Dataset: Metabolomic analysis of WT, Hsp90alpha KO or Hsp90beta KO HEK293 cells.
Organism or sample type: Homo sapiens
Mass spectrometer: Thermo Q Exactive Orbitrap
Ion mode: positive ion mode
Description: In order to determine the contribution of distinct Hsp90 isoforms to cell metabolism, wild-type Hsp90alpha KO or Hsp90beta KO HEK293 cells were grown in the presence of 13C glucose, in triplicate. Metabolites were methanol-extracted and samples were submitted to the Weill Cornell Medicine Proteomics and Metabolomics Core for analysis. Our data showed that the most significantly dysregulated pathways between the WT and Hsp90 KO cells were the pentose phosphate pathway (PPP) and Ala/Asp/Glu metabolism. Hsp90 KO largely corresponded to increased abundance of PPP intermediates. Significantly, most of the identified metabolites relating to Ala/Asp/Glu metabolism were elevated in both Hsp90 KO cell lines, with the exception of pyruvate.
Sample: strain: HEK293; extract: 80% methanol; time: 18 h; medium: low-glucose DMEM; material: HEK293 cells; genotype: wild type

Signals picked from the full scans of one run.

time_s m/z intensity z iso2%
366 139.098 1.7e5 - -
366 181.039 2.7e4 - -
367 241.060 1.5e5 - -
367 225.033 5.7e4 - -
367 236.022 4.2e4 - -
367 244.035 3.5e4 - -
367 220.045 2.6e4 - -
369 200.034 2.5e5 1 -
369 180.102 1.4e5 1 -
369 184.057 1.2e5 - -
369 203.062 6.5e4 - -
369 219.040 3.8e4 - -
369 244.089 2.7e4 - -
370 470.213 9.0e4 1 -
370 225.083 7.5e4 - -
370 241.011 4.9e4 1 -
370 492.195 3.9e4 - -
370 217.016 3.6e4 - -
370 180.978 3.5e4 - -
371 247.004 1.1e5 - -
373 222.005 3.0e5 1 -
373 262.981 1.3e5 - -
374 102.124 3.2e4 - -
375 112.050 1.7e5 - -
375 228.098 8.8e4 - -
376 233.114 2.7e4 - -
378 368.039 6.0e4 - -
378 352.061 3.9e4 - -
379 144.102 3.1e5 1 -
379 250.042 4.5e4 - -
380 189.123 1.2e5 - -
380 286.036 1.0e5 1 -
380 250.080 9.8e4 - -
380 292.053 5.5e4 - -
380 330.037 4.4e4 - -
380 473.096 4.2e4 - -
380 270.058 3.9e4 - -
380 255.096 3.1e4 - -
381 208.001 9.2e4 - -
381 103.054 6.0e4 - -
381 200.128 5.2e4 - -
381 367.063 3.0e4 - -
381 138.086 2.9e4 - -
381 270.005 2.6e4 - -
383 241.022 1.3e5 - -
383 150.077 9.8e4 - -
383 327.062 8.6e4 - -
383 311.085 6.4e4 - -
383 189.073 3.8e4 - -
383 102.131 3.8e4 - -
384 184.073 1.8e5 - -
384 166.074 1.1e5 - -
384 238.012 8.8e4 - -
384 292.110 5.8e4 - -
384 256.096 5.0e4 - -
384 166.110 3.4e4 - -
384 127.050 3.3e4 - -
384 422.065 3.3e4 - -
384 428.083 3.0e4 - -
384 308.055 2.9e4 - -
384 285.051 2.8e4 - -
385 391.093 3.0e5 1 -
385 166.075 1.9e5 - -
385 175.119 1.7e5 - -
385 210.196 1.1e5 - -
385 166.071 6.7e4 - -
385 400.084 6.0e4 - -
385 416.142 5.8e4 - -
385 243.170 5.8e4 - -
385 107.049 5.0e4 - -
385 563.179 3.0e4 - -
385 425.072 2.6e4 - -
386 190.086 3.7e5 1 -
386 369.111 3.5e5 1 -
386 534.191 3.4e5 1 -
386 167.083 2.9e5 - -
386 149.060 2.8e5 1 -
386 518.213 2.5e5 1 11
386 264.054 2.1e5 1 -
386 540.195 1.5e5 1 -
386 103.054 1.1e5 - -
386 413.155 8.4e4 - -
386 432.120 7.7e4 - -
386 194.085 6.5e4 - -
386 156.077 5.7e4 - -
386 153.066 4.6e4 - -
386 172.116 4.5e4 - -
386 331.165 4.4e4 - -
386 148.075 4.1e4 - -
386 765.215 4.0e4 - -
386 248.076 4.0e4 - -
386 172.075 3.9e4 - -
386 397.074 3.4e4 - -
386 699.269 3.3e4 - -
386 663.132 3.1e4 - -
386 263.146 3.0e4 - -
388 410.138 3.3e5 1 -
388 131.049 3.0e5 1 -
388 188.068 2.6e5 - -
388 556.173 1.8e5 1 -
388 578.154 1.7e5 1 -
388 144.081 1.6e5 1 -
388 289.103 1.5e5 1 -
388 118.065 1.4e5 - -
388 305.080 1.3e5 - -
388 250.051 9.1e4 - -
388 429.132 7.6e4 - -
388 204.042 6.1e4 - -
388 261.121 4.9e4 - -
388 260.160 3.3e4 - -
388 161.092 2.6e4 - -
389 397.110 2.6e5 1 -
389 118.123 9.8e4 - -
389 353.146 8.4e4 - -
389 394.161 7.6e4 1 -
389 226.024 7.4e4 - -
389 562.174 6.4e4 - -
389 91.054 5.2e4 - -
389 76.076 5.0e4 - -
389 421.137 4.0e4 - -
390 286.086 1.5e5 - -
390 251.076 1.1e5 - -
390 237.087 7.4e4 - -
390 245.060 6.4e4 - -
390 190.107 6.3e4 - -
390 77.038 6.0e4 - -
390 482.088 5.3e4 - -
390 172.097 5.1e4 - -
390 235.080 4.9e4 - -
390 458.210 4.3e4 - -
390 172.133 4.1e4 - -
390 245.149 3.4e4 - -
390 102.124 3.1e4 - -
390 749.237 2.9e4 - -
390 352.986 2.9e4 - -
390 133.076 2.8e4 - -
390 215.095 2.6e4 - -
391 281.085 1.0e5 - -
391 295.027 9.9e4 - -
391 164.071 7.7e4 - -
391 268.008 7.3e4 - -
391 85.028 7.0e4 - -
391 584.171 6.1e4 - -
391 203.102 6.0e4 - -
391 133.098 4.9e4 - -
391 181.015 4.7e4 - -
391 166.133 3.6e4 - -
391 137.770 3.4e4 - -
391 476.071 3.4e4 - -
391 149.023 2.9e4 - -
391 329.181 2.6e4 - -
393 148.097 2.6e5 1 12
393 515.218 7.3e4 - -
393 225.084 7.2e4 - -
393 142.948 4.5e4 - -
393 455.069 3.9e4 - -
393 146.081 3.2e4 - -
393 140.107 3.2e4 - -
394 79.029 2.2e5 - -
394 484.229 1.1e5 1 -
394 205.119 1.0e5 - -
394 436.228 5.9e4 - -
394 379.171 5.7e4 - -
394 360.176 5.5e4 - -
394 506.211 5.3e4 - -
394 158.608 3.8e4 - -
394 111.725 3.4e4 - -
395 500.206 1.3e5 - -
395 146.154 3.9e4 - -
395 182.190 3.2e4 - -
395 132.055 3.1e4 - -
396 204.132 3.3e5 - -
396 376.154 2.7e5 1 -
396 206.140 9.6e4 - -
396 259.103 8.0e4 - -
396 395.149 7.5e4 - -
396 544.170 7.2e4 - -
396 451.247 6.9e4 - -
396 160.097 6.6e4 - -
396 92.424 4.8e4 - -
396 522.188 4.7e4 - -
396 373.321 4.4e4 - -
396 528.192 4.4e4 - -
396 270.005 3.8e4 - -
397 132.094 2.2e5 - -
397 204.110 1.7e5 - -
397 398.136 9.7e4 - -
397 185.165 5.5e4 - -
397 134.102 3.6e4 - -
399 335.127 2.0e5 - -
399 466.222 1.6e5 1 -
399 85.028 1.5e5 - -
399 357.109 1.4e5 - -
399 407.238 9.9e4 - -
399 215.139 9.2e4 - -
399 346.188 4.7e4 - -
399 409.245 4.6e4 - -
399 151.086 4.4e4 - -
399 382.158 3.7e4 - -
400 205.121 2.1e5 - -
400 450.244 1.8e5 - -
400 132.091 1.5e5 - -
400 417.262 9.4e4 - -
400 488.203 6.8e4 - -
400 145.049 6.7e4 - -
400 261.043 4.8e4 - -
400 148.042 4.6e4 - -
400 131.895 3.6e4 - -
401 132.093 2.6e5 - -
401 132.112 1.7e5 - -
401 472.226 8.9e4 1 -
401 510.186 8.7e4 - -
401 476.201 7.1e4 - -
401 135.109 5.6e4 - -
401 337.645 4.8e4 - -
402 432.237 2.5e5 1 -
402 364.151 2.4e5 1 -
402 345.186 1.9e5 - -
402 109.084 1.1e5 - -
402 863.840 8.8e4 - -
402 204.139 8.7e4 - -
402 217.092 8.4e4 - -
402 367.168 5.6e4 - -
402 301.143 5.5e4 - -
402 215.956 5.2e4 - -
402 217.107 5.1e4 - -
402 154.084 4.9e4 - -
402 392.287 4.9e4 - -
402 75.031 2.7e4 - -
402 207.126 2.6e4 - -
403 416.260 2.5e5 - -
403 361.164 1.8e5 - -
403 326.192 1.2e5 1 -
403 438.242 1.0e5 1 -
403 225.029 9.5e4 - -
403 293.128 9.1e4 - -
403 363.126 9.0e4 - -
403 329.142 8.8e4 - -
403 92.424 8.0e4 - -
403 252.101 7.7e4 - -
403 94.065 5.2e4 - -
403 172.133 2.7e4 - -
405 454.219 6.9e4 - -
405 167.031 4.8e4 - -
405 303.156 4.3e4 - -
405 323.208 4.1e4 - -
406 182.048 7.8e4 - -
406 494.208 5.6e4 - -
406 231.097 5.2e4 - -
406 177.069 5.0e4 - -
406 257.116 4.5e4 - -
406 152.082 4.2e4 - -
406 132.066 4.2e4 - -
406 460.224 3.9e4 - -
406 156.138 3.5e4 - -
407 321.201 1.4e5 - -
407 177.143 1.2e5 - -
407 132.069 7.0e4 - -
407 348.174 6.3e4 - -
407 234.024 6.1e4 - -
407 123.092 4.0e4 - -
407 296.053 3.4e4 - -
407 133.063 3.2e4 - -
408 118.082 2.5e5 - -
408 185.058 8.3e4 - -
408 118.081 7.5e4 - -
408 303.191 7.4e4 - -
408 256.120 4.8e4 - -
408 251.185 3.7e4 - -
408 164.143 3.2e4 - -
410 156.042 2.2e5 - -
410 192.102 8.3e4 - -
410 102.131 4.0e4 - -
410 76.076 3.2e4 - -
410 216.058 2.9e4 - -
411 235.165 3.2e5 1 -
411 134.027 1.9e5 - -
411 119.083 1.3e5 - -
411 192.065 4.7e4 - -
411 175.108 4.7e4 - -
411 151.086 3.6e4 - -
411 407.165 3.4e4 - -
411 236.874 2.9e4 - -
411 150.128 2.7e4 - -
412 209.092 2.7e5 1 -
412 445.125 5.2e4 - -
412 169.133 3.0e4 - -
412 319.151 2.6e4 - -
413 118.082 1.8e5 - -
413 220.128 8.9e4 - -
413 423.143 8.2e4 - -
413 128.954 5.3e4 - -
413 138.049 4.8e4 - -
413 332.096 4.4e4 - -
413 506.177 4.1e4 - -
413 362.058 3.5e4 - -
413 150.091 3.5e4 - -
413 206.027 3.2e4 - -
413 118.098 3.1e4 - -
413 334.054 3.1e4 - -
414 359.178 1.0e5 - -
414 340.067 7.0e4 - -
414 292.073 4.5e4 - -
414 417.158 4.4e4 - -
414 118.095 3.8e4 - -
416 269.088 9.6e4 - -
416 283.113 6.8e4 - -
416 300.058 4.8e4 - -
416 280.055 4.5e4 - -
416 734.233 3.2e4 - -
417 499.156 2.3e5 1 -
417 505.174 2.2e5 - -
417 265.085 9.9e4 - -
417 257.074 7.9e4 - -
417 740.248 7.6e4 - -
417 221.115 7.3e4 - -
417 307.043 7.2e4 - -
417 718.266 4.9e4 - -
417 243.097 4.9e4 - -
417 696.285 4.5e4 - -
417 221.092 4.5e4 - -
417 181.014 4.3e4 - -
417 98.023 3.8e4 - -
417 475.169 3.1e4 - -
417 636.255 2.8e4 - -
417 395.175 2.6e4 - -
418 258.074 3.4e5 1 5
418 461.197 1.2e5 1 -
418 453.187 7.3e4 - -
418 296.086 7.2e4 - -
418 188.128 5.6e4 - -
418 630.239 4.2e4 - -
418 274.104 3.5e4 - -
418 646.217 3.4e4 - -
418 759.221 3.1e4 - -
419 184.097 3.6e5 - -
419 291.070 2.7e5 - -
419 165.113 6.7e4 - -
419 294.080 3.9e4 - -
419 112.076 3.9e4 - -
419 340.117 3.7e4 - -
420 132.113 1.4e5 - -
420 395.163 1.3e5 - -
420 132.141 9.7e4 - -
420 322.040 7.6e4 - -
420 652.233 4.4e4 - -
420 279.159 3.6e4 - -
420 832.241 3.5e4 - -
420 134.102 2.9e4 - -
422 373.181 3.0e5 1 14
422 305.124 1.3e5 1 -
422 542.222 4.8e4 - -
422 132.075 4.7e4 - -
422 454.185 4.7e4 - -
422 373.321 4.5e4 - -
422 548.240 4.3e4 - -
422 136.021 4.3e4 - -
423 411.141 2.0e5 1 -
423 351.212 8.4e4 - -
423 564.217 8.3e4 - -
423 327.077 7.1e4 - -
424 416.260 3.1e5 1 17
424 406.591 9.4e4 - -
424 714.481 8.5e4 - -
424 460.224 7.8e4 - -
424 87.986 5.5e4 - -
424 131.895 5.0e4 - -
424 132.311 4.3e4 - -
424 274.113 3.8e4 - -
425 255.119 3.3e5 - -
425 432.237 2.8e5 1 -
425 361.164 2.1e5 1 -
425 326.192 1.2e5 1 -
425 301.143 1.1e5 - -
425 349.059 8.7e4 - -
425 329.142 7.9e4 - -
425 214.091 7.6e4 - -
425 558.201 6.8e4 - -
425 86.099 6.6e4 - -
425 249.152 6.3e4 - -
425 131.110 5.6e4 - -
425 154.084 4.4e4 - -
425 366.690 4.3e4 - -
425 217.092 4.2e4 - -
425 148.769 4.1e4 - -
426 345.186 1.7e5 1 -
426 89.107 9.4e4 - -
426 227.919 7.1e4 - -
426 383.146 6.2e4 - -
426 250.155 4.9e4 - -
426 411.105 3.8e4 - -
426 389.123 3.4e4 - -
428 364.151 2.5e5 1 -
428 438.242 1.4e5 1 -
428 714.512 8.5e4 - -
428 301.107 6.9e4 - -
428 132.122 6.8e4 - -
428 132.088 5.9e4 - -
428 138.066 5.7e4 - -
428 323.125 4.0e4 - -
